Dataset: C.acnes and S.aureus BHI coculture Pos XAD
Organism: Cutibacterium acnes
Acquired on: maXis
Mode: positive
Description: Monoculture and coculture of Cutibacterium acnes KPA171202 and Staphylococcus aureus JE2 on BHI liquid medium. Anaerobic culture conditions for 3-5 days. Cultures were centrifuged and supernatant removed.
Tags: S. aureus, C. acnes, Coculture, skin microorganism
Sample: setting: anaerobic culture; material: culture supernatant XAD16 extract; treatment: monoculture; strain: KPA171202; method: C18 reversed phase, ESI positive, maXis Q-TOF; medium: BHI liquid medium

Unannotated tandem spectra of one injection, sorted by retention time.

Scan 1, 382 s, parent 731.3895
133.0845 12
169.1315 13
177.1113 10
197.1285 8
227.1022 10
229.1536 29
230.1124 9
244.1319 12
245.1139 100
246.1145 12
263.1366 5
296.2006 6
338.1324 12
342.1830 8
344.1820 17
409.2039 17
437.2027 35
438.2004 8
440.2503 6
455.2662 16
486.2707 7
508.2762 8
536.2721 26
537.2737 11
583.3282 32
584.3253 10
635.3351 12
638.3447 9

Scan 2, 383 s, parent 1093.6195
215.1349 5
229.1566 16
230.1083 7
244.1285 5
245.1118 16
344.1809 100
345.1799 8
373.1745 7
376.1864 37
437.2003 6
440.2483 13
472.2432 9
489.2708 5
537.3029 6
583.3306 16
584.3304 11
601.2650 16
602.2729 6
607.3251 5
638.3500 6
714.3440 15
715.3474 8
827.4205 10
848.4556 9
926.4983 20
927.5007 13
1032.6177 9
1033.6093 6

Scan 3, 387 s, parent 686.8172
120.0812 9
133.0850 44
167.0805 8
175.0959 7
177.1133 34
183.1136 7
183.1512 16
211.1440 16
212.1044 16
215.1352 10
221.1345 7
229.1547 100
230.1123 18
230.1559 14
244.1292 18
245.1126 70
326.2099 8
343.2048 7
353.2265 10
360.1908 8
384.1442 10
406.1925 12
411.1909 8
440.2511 31
453.1640 8
534.2257 14
583.3177 19
638.3508 9

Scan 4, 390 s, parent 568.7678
133.0864 28
141.1017 9
147.1009 10
155.0802 15
169.0965 14
177.1131 7
186.1224 100
187.1254 10
191.1282 10
201.1219 48
214.1166 24
215.1359 9
229.1215 8
229.1522 13
230.1140 11
231.0964 21
244.1287 13
266.1483 14
284.1236 57
285.1275 11
299.1009 10
300.1512 9
312.1552 28
330.1636 8
369.2085 16
397.2081 35
398.2107 12
496.2813 12

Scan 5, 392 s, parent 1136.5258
215.1386 8
229.1534 14
244.1280 14
284.1221 18
344.1862 9
369.2101 8
397.2037 40
398.2056 12
496.2751 30
527.2118 9
582.3215 10
610.3210 24
611.3266 10
625.3132 18
626.3177 8
640.2997 12
709.3910 18
710.3937 15
825.4396 52
826.4376 30
827.4412 8
838.4319 11
923.4133 98
924.4146 30
925.4100 12
1038.5367 21
1039.5442 11
1136.5319 100

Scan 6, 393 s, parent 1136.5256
229.1508 8
245.1131 7
284.1252 19
369.2140 9
397.2052 35
398.2097 7
496.2755 27
497.2376 6
497.2736 8
527.2097 9
593.2888 6
610.3190 27
611.3237 8
625.3197 14
640.2960 11
694.3348 6
709.3898 22
710.3968 12
825.4331 58
826.4370 18
827.4579 8
838.4285 13
923.4136 90
924.4152 42
925.4211 10
1038.5504 23
1039.5557 13
1136.5282 100

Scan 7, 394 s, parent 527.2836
101.0615 9
120.0818 21
133.0847 65
136.0772 10
177.1124 24
183.1489 15
188.0781 9
195.1111 19
208.1079 8
213.1208 9
217.1291 11
227.0924 8
227.1381 18
229.1528 40
244.1279 17
245.1124 100
246.1111 13
255.1122 21
273.1377 15
281.1450 9
297.1433 14
342.1804 20
427.2690 18
455.2691 24
456.2679 12
472.2827 9
473.2957 8
486.2673 9

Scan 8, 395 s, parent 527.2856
101.0615 11
120.0768 11
121.0834 13
130.0566 12
131.0688 14
133.0870 61
173.1173 11
177.1105 64
195.1138 12
205.1468 11
213.1238 11
221.1369 21
228.1187 12
229.1300 24
229.1515 39
244.1271 15
245.1141 100
246.1159 15
249.1087 11
273.1319 32
281.1473 12
297.1443 17
314.1811 26
342.1798 37
358.2091 15
427.2723 11
455.2585 15
512.2242 12

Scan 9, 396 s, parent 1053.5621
211.1401 6
215.1349 9
229.1530 18
230.1128 10
244.1254 10
245.1107 36
314.1850 12
324.1930 10
326.2062 11
342.1781 18
344.1777 9
355.1613 6
373.1696 17
383.2220 7
427.2682 7
440.2447 6
455.2642 26
472.2850 13
555.3214 6
568.3121 9
569.3187 11
583.3254 100
584.3243 34
585.3287 9
681.3971 13
809.4695 8
827.4297 31
828.4332 20

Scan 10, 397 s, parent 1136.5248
284.1239 17
369.2130 6
397.2064 30
398.2095 7
496.2757 25
497.2333 8
497.2766 7
527.2057 6
593.2917 5
610.3181 24
611.3245 7
625.3181 13
626.3226 5
640.2939 11
694.3410 6
709.3898 20
710.3859 9
825.4335 50
826.4371 21
827.4344 7
838.4315 9
923.4142 88
924.4152 47
925.4227 12
1038.5494 22
1039.5565 13
1040.5568 6
1136.5272 100

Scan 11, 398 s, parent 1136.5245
284.1227 20
369.2144 6
397.2069 35
398.2108 8
496.2747 31
497.2368 8
497.2784 9
527.2097 8
593.2933 5
610.3200 25
611.3227 8
625.3191 13
626.3254 6
640.2961 8
694.3387 5
709.3857 26
710.3892 12
825.4355 53
826.4346 25
827.4403 7
838.4312 9
839.4353 5
923.4132 93
924.4174 46
925.4161 13
1038.5503 23
1039.5474 13
1136.5255 100

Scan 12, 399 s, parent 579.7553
127.0868 5
133.0848 23
141.1030 11
155.0803 6
169.0949 14
173.1160 4
177.1111 18
186.1225 100
187.1256 16
191.1248 5
201.1215 17
211.1431 6
214.1178 20
229.1191 4
229.1526 6
235.1513 4
245.1071 5
266.1470 5
284.1237 35
285.1250 4
312.1571 10
330.1663 6
369.2086 10
397.2039 18
473.2074 5
496.2784 6

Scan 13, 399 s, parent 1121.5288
217.1377 6
229.1502 5
230.1107 9
244.1266 13
245.1122 10
246.1097 5
337.2238 12
338.2257 6
344.1800 13
365.2205 27
366.2192 9
428.2144 6
440.2485 8
441.2496 5
516.2200 6
583.3194 15
584.3262 10
594.3245 39
595.3326 20
596.3447 9
638.3488 5
781.4693 10
825.4398 6
870.4417 5
926.5295 5
927.5024 5
1119.4739 6
1121.5332 100

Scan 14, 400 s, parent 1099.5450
183.1510 12
211.1404 9
215.1368 8
229.1549 29
230.1138 20
245.1189 10
252.1358 7
274.0876 8
337.2217 36
344.1843 16
357.2055 8
359.1581 15
365.2148 78
366.2200 20
373.1393 9
440.2553 7
484.1658 7
501.1924 18
583.3242 10
594.2253 8
594.3223 100
595.3259 30
612.2288 22
670.3441 9
723.2565 8
741.2733 16
869.3196 10
871.4463 7

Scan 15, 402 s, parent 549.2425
129.0884 12
133.0842 65
147.0746 8
147.1002 12
153.0997 8
167.0833 8
177.1113 47
183.1476 25
191.1232 12
195.0720 11
198.0888 9
213.0875 10
221.1353 13
229.1539 100
230.1146 17
230.1558 22
240.0948 12
241.0832 23
244.0923 28
244.1247 14
245.1286 8
258.1073 15
303.1006 11
355.1243 12
356.1139 9
369.1319 23
373.1348 8
501.1961 12

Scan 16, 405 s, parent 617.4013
101.0627 10
103.0743 15
109.0739 10
124.0782 14
129.0897 17
131.0696 13
133.0849 100
147.1008 25
177.1116 80
178.1138 13
186.1240 12
191.1283 30
195.1200 15
201.1147 9
214.1195 28
215.1342 11
221.1366 22
229.1536 20
230.1117 14
235.1534 15
244.1297 9
245.1165 11
263.1417 10
279.1743 9
391.2298 9
397.2091 15
495.2699 9
553.3253 9

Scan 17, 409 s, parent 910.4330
120.0816 2
133.0825 2
155.0793 2
177.1071 1
191.1291 2
227.0992 1
229.1534 7
230.1150 3
230.1528 3
244.1302 2
245.1099 2
274.0981 1
286.1792 2
287.1755 2
314.1599 1
344.1835 2
359.1576 2
360.1631 2
383.2304 11
384.2332 4
385.2329 3
405.2086 3
428.2043 1
649.3349 2
797.3508 8
798.3522 7
799.3549 3
910.4327 100

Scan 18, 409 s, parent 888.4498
155.0802 7
229.1533 63
230.1565 7
274.0918 4
286.1742 19
337.2220 5
359.1594 26
360.1614 7
365.2185 5
383.2277 100
384.2319 21
506.2260 8

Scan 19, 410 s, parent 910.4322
133.0828 1
199.1057 3
215.1351 2
217.1330 2
229.1533 9
230.1119 3
230.1593 4
244.1304 5
245.1079 3
284.1254 2
326.2023 1
329.1743 1
331.1577 2
344.1776 2
360.1614 2
360.2003 2
383.2267 6
384.2298 7
385.2359 1
405.2086 2
406.2076 2
428.2144 3
440.2583 2
583.3330 1
649.3272 3
797.3393 7
798.3600 5
910.4321 100

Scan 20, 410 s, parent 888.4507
155.0797 6
229.1532 56
230.1567 7
274.0921 7
286.1741 17
337.2251 6
344.1817 4
359.1595 27
360.1653 6
365.2181 5
383.2279 100
384.2291 24
506.2292 5

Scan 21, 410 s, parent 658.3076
133.0855 7
177.1116 5
245.1116 100
246.1142 11
267.1339 27
268.1344 5

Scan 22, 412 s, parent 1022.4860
229.1525 15
244.1273 27
245.1125 15
284.1265 11
326.2047 7
369.2116 9
383.1910 35
397.2091 27
429.2315 10
440.2487 8
468.2822 20
469.2835 9
496.2746 49
497.2811 20
583.3156 8
595.3410 29
596.3469 11
673.3509 30
674.3553 12
675.3696 7
724.3915 16
793.4054 11
825.4404 7
827.4311 10
924.5063 43
925.5186 13
926.5079 12
1022.4770 100

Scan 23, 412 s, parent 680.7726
129.0888 16
131.0855 11
133.0846 100
146.0944 8
147.1002 20
173.1166 18
175.1123 14
177.1107 71
178.1152 8
183.1465 9
190.1173 7
191.1257 28
195.1092 9
197.1272 9
205.1393 11
221.1355 13
229.1520 20
230.1130 96
235.1545 11
239.1458 11
244.1296 21
249.1671 7
283.1702 8
326.1996 8
353.2309 7
451.1938 8
553.3204 8
655.3903 8

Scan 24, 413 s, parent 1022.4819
197.1287 9
229.1534 11
230.1124 5
244.1279 21
245.1138 27
284.1235 22
344.1830 7
383.1900 23
397.2065 18
398.2125 6
428.1440 6
468.2809 13
496.2762 54
497.2796 12
567.3519 10
583.3211 7
595.3434 25
596.3483 11
625.3243 7
673.3569 23
674.3532 8
724.3905 9
793.4111 12
825.4401 11
924.5012 46
925.5145 20
926.5020 6
1022.4852 100

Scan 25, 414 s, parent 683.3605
133.0593 4
133.0852 7
177.1101 6
213.0866 11
230.1126 100
231.1139 10
327.1910 5
355.1859 12

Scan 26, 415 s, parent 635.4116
101.0583 9
102.0651 9
117.0902 10
129.0900 16
131.0691 9
133.0845 83
146.0942 17
147.0997 26
161.1191 9
173.0951 14
173.1142 13
177.1116 100
187.1277 9
189.1110 9
191.1266 26
197.1292 9
199.0922 9
221.1368 21
229.1527 10
233.1284 21
235.1517 16
244.1275 9
261.1236 13
261.1617 9
283.1746 9
323.2082 8
357.1772 8
567.3406 8

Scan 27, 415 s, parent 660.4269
103.0764 12
129.0891 21
131.0679 11
133.0852 100
134.0890 10
147.0992 19
168.1056 10
173.1165 14
177.1127 71
191.1269 22
203.1013 10
211.1406 9
215.1340 14
217.1345 10
221.1394 10
229.1562 35
230.1125 18
235.1560 16
244.1315 12
245.1125 28
265.1664 9
267.1364 10
283.1686 14
297.1914 9
326.2107 14
327.2054 9
360.1878 9
391.1576 10

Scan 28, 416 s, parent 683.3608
213.0862 11
230.1125 100
231.1154 10
355.1850 12

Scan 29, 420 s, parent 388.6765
136.0754 62
137.0768 5
141.0662 5
159.0769 22
159.1177 4
185.0914 11
187.0689 8
188.0738 8
197.1274 69
198.1322 12
203.1015 100
204.1054 8
225.1224 20
294.1410 4
337.2492 5
340.1539 8
341.1592 4
355.2610 15
366.1632 7

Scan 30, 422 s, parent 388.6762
136.0749 68
137.0788 5
141.0659 7
159.0743 21
185.0907 10
187.0695 10
197.1273 96
198.1324 11
203.1016 100
204.1048 18
223.1431 4
225.1222 24
226.1243 7
233.1299 5
294.1478 5
340.1473 13
366.1619 5
383.1894 5

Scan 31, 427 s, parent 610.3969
133.0844 63
134.0912 7
147.0982 14
153.1025 11
159.0998 7
169.1317 16
173.1004 16
177.1116 44
188.1099 8
191.1276 29
192.1281 7
197.1261 18
199.0913 8
215.1399 10
221.1414 8
227.0804 22
229.1547 29
230.1124 18
235.1506 12
244.1249 8
251.1053 10
253.1324 7
280.1439 100
281.1467 20
302.1702 10
308.1381 29
309.1406 8
336.1927 10

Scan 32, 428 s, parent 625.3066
133.0852 11
177.1106 5
228.1308 10
229.1550 5
284.1234 5
397.2072 4
477.9898 4
540.0062 8
622.0280 100
623.0324 34

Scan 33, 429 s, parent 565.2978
102.0652 4
115.0869 5
129.0905 5
133.0850 13
177.1097 13
193.0963 69
194.1010 6
198.1220 6
213.0854 16
221.0914 37
221.1362 4
226.1174 41
230.1118 100
231.1149 13
243.1316 7
318.1403 5
335.1693 5
339.2003 15
340.2127 4
446.2018 9
468.2455 23
469.2487 7
559.2872 12

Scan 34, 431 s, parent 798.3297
133.0848 39
155.0756 11
173.0918 11
177.1113 13
191.1266 11
199.1091 10
205.1369 9
211.1404 11
215.1415 7
227.0946 9
229.1546 23
230.1103 15
230.1543 8
235.1499 7
244.1284 11
245.1162 7
247.0828 19
261.1247 7
344.1882 7
354.1594 7
371.1601 9
441.1789 8
459.1855 67
460.1832 13
534.2231 8
574.2087 17
711.3065 7
798.3302 100

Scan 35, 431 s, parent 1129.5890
193.0989 10
221.0928 36
226.1172 18
229.1506 16
230.1125 33
245.1142 18
274.0913 7
329.1758 9
344.1770 11
441.2518 9
446.2027 49
447.2053 17
468.2410 18
469.2495 15
472.2468 7
559.2856 68
560.2808 8
581.3370 7
582.3338 8
583.3184 11
688.3337 100
689.3349 40
690.3425 10
801.4133 98
802.4167 44
803.4224 10
900.4850 44
901.4822 40

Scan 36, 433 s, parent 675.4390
129.0905 38
133.0849 100
134.0939 16
147.0990 35
151.0873 14
173.1150 21
177.1116 77
182.1196 23
187.1080 15
191.1287 43
205.1452 16
211.1444 36
221.1367 18
229.1538 50
230.1127 24
235.1523 26
239.1495 18
244.1278 46
263.1401 28
279.1780 16
283.1758 17
321.1679 18
351.1961 13
379.1909 24
386.1188 14
478.2644 17
540.3140 16
669.4106 16

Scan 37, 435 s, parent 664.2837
101.0616 8
120.0816 9
129.0815 8
132.1007 7
133.0844 42
134.0874 10
136.0742 47
147.0980 13
173.1160 24
177.1107 23
183.1481 9
187.1142 8
191.1292 22
203.1018 100
204.1062 13
205.1360 8
227.0997 8
229.1514 19
230.1059 8
233.1292 9
235.1526 9
243.1155 8
244.1283 12
245.1213 19
275.1693 9
284.1280 7
351.1822 10
622.0279 13

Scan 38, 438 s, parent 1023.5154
136.0747 3
212.0999 3
229.1546 13
230.1546 3
244.1312 3
245.0865 3
245.1134 7
274.0901 3
286.1672 3
326.2031 7
344.1858 4
360.1918 3
383.2295 16
384.2292 6
392.2229 3
405.2054 3
428.2174 3
440.2475 10
472.2399 4
529.1993 3
583.3167 7
628.3510 3
629.3476 3
827.4368 3
828.4310 3
910.4343 6
911.4245 3
1023.5167 100

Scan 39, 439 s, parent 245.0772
98.0618 73
120.0794 46
124.0863 44
171.0564 62
217.0544 32
218.0780 54
219.0926 100
220.0968 33
243.0955 43

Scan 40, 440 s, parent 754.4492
147.0732 7
169.1319 8
174.1258 10
188.1428 9
197.1298 4
229.1540 4
244.1283 100
245.1308 12
287.2105 30
315.2061 58
316.2088 13
412.2604 18
413.2596 5
440.2494 17
441.2504 5
473.2725 4
511.3252 13
512.3337 4

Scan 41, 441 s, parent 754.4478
133.0867 15
147.0768 6
147.1001 5
169.1322 9
174.1256 6
175.1327 4
183.1490 5
188.1449 10
191.1284 6
211.1394 5
212.1000 6
215.1337 5
217.1242 5
227.1034 4
229.1524 11
233.1296 4
244.1284 100
245.1310 10
287.2097 25
288.2180 9
315.2052 56
316.2111 13
404.1862 5
412.2560 19
440.2528 13
511.3232 6

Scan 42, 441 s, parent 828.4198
133.0858 13
177.1126 6
183.1468 12
197.1207 6
211.1437 32
229.1561 13
230.1149 9
244.1263 9
245.1095 9
273.0766 11
326.2062 16
344.1760 7
358.1645 100
359.1671 23
360.1783 5
386.1603 83
387.1677 10
439.2212 7
475.2240 81
476.2290 28
477.2296 8
503.2176 25
504.2100 11
568.2975 6
596.2958 15
597.2960 13
711.3627 43
712.3677 15

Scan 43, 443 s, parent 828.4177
116.0730 5
133.0846 7
147.0767 6
177.1112 14
183.1478 19
211.1415 24
212.1449 6
229.1535 20
273.0744 10
326.2067 13
358.1665 100
359.1711 17
360.1735 8
386.1585 74
387.1642 32
427.2269 6
439.2261 9
475.2222 91
476.2285 27
503.2152 21
504.2256 9
568.3138 10
596.2964 20
597.3018 16
711.3640 31
712.3724 13
713.3528 7
828.4055 6

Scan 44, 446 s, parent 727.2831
133.0871 6
219.0908 12
229.1565 4
247.0863 75
248.0887 10
336.1482 100
337.1519 29
364.1439 53
365.1486 13

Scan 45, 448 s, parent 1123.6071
227.1048 11
295.1645 43
296.1678 7
314.1853 12
342.1813 10
344.1812 91
345.1822 17
392.2165 52
393.2179 15
454.2353 13
455.2194 7
455.2638 13
472.2385 33
473.2449 8
486.2738 9
511.2915 31
512.2915 11
539.2836 100
540.2841 36
583.3256 52
584.3325 11
585.3220 7
652.3734 92
653.3755 31
654.3763 7
780.4303 36
781.4475 16
782.4445 8

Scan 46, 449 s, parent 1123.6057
227.1054 10
295.1651 52
314.1858 11
342.1769 8
344.1797 87
345.1838 16
392.2162 74
393.2196 20
454.2249 12
455.2310 9
455.2698 10
472.2384 45
472.2848 10
473.2408 8
486.2734 9
511.2888 28
512.2928 17
539.2858 95
540.2891 33
583.3255 53
584.3289 23
585.3233 9
652.3698 100
653.3725 38
669.4000 9
780.4314 38
781.4395 17
926.5013 8

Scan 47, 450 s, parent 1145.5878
227.1055 4
229.1487 4
245.1100 6
314.1699 4
342.1810 5
344.1799 17
345.1867 11
360.1914 5
392.2196 11
393.2170 4
440.2525 4
472.2413 7
511.2921 5
512.2933 4
539.2877 8
540.2939 10
541.2892 4
583.3196 8
584.3247 5
584.3590 4
585.3227 5
652.3597 9
652.3878 8
653.3763 7
654.3851 7
780.4242 6
781.4363 4
1145.5859 100

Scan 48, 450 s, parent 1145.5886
130.0658 6
229.1215 6
230.1186 5
244.1306 4
245.1146 12
247.1230 8
279.1396 6
286.1785 6
295.1653 8
302.1554 5
344.1781 19
373.1678 6
383.1908 4
392.2198 16
417.1897 4
440.2467 5
472.2276 6
473.2516 5
495.1742 7
511.2922 5
540.2847 9
583.3377 10
584.3268 5
652.3702 15
653.3780 9
654.3772 4
828.4247 6
1145.5963 100

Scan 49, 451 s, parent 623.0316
133.0838 6
177.1111 5
228.9721 5
229.1536 8
244.1353 5
269.9391 6
289.9427 8
311.9547 6
329.9560 6
331.9527 11
351.9561 8
353.9520 7
365.2015 5
393.9725 26
411.9822 5
413.9769 12
415.9709 16
455.9855 20
457.9889 9
475.9963 23
477.9894 49
478.9803 6
496.0006 5
540.0040 95
541.0072 16
558.0162 30
559.0298 6
623.0325 100

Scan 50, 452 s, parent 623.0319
133.0843 7
204.9719 4
229.1536 7
247.9315 5
289.9433 11
289.9984 4
290.9281 7
331.9563 9
333.9489 4
351.9622 8
353.9571 6
373.9734 6
391.9722 5
393.9693 24
395.9655 6
413.9768 15
415.9718 18
455.9871 15
457.9842 8
475.9955 18
477.9912 36
478.9946 6
540.0063 100
541.0150 12
558.0128 39
623.0319 95

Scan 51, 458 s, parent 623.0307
125.9923 5
133.0866 10
177.1092 5
229.1568 4
244.1279 5
248.9795 5
287.9453 6
289.9402 9
291.9394 6
309.9590 6
324.1446 4
331.9493 11
333.9514 5
351.9582 9
371.9644 4
393.9688 25
411.9883 4
413.9772 14
415.9740 15
455.9886 20
457.9821 5
475.9893 16
477.9894 29
478.9875 8
540.0051 98
541.0075 11
558.0186 28
623.0328 100
